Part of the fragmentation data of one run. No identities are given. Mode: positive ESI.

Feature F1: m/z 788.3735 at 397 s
184.0723 364
185.0755 136
186.0765 117
187.0793 28
364.2604 95
385.2724 276
607.5059 82
746.5683 55
748.5381 999

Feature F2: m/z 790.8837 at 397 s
184.0722 452
185.0753 31
186.0759 26
605.5489 31
649.5162 65
748.5276 74
748.5663 57
787.5908 114
788.5956 999

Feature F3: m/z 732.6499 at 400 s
124.9991 22
184.0728 999
185.0757 228
714.5966 49
730.2630 37

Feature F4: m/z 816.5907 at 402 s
184.0723 337
651.5339 26
758.5667 276
784.5808 83
792.5880 999
808.5784 24
816.5880 617

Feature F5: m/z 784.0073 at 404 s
124.9992 36
184.0727 999
184.9600 40
185.0731 26
496.3375 21
782.0710 128

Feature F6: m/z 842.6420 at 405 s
184.0726 181
784.5845 999
842.6338 163

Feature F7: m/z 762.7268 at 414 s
124.9995 25
184.0731 999
185.0759 325
186.0775 151
744.5886 334
760.1466 73

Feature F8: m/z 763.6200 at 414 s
184.0735 999
185.0765 311
186.0775 184
761.1563 26

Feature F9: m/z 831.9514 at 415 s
184.0730 122
757.5151 48
758.5681 42
794.6058 22
798.5999 999
810.6010 20
811.6131 22
816.5869 353
816.6606 65

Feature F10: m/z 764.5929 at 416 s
184.0727 286
185.0755 61
186.0771 62
579.5323 39
757.6202 55
758.5696 793
764.5959 999

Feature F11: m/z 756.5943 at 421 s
184.0722 324
748.5829 999
756.5861 391

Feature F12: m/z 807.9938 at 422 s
124.9991 28
184.0726 999
185.0749 25
524.3687 28
603.5350 24
625.5146 44
749.5070 49
786.5995 848
787.6017 317
788.6031 96

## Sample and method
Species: Homo sapiens
Study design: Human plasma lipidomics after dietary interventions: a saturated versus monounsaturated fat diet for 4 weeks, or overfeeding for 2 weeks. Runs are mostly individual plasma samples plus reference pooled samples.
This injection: material: plasma
Dataset: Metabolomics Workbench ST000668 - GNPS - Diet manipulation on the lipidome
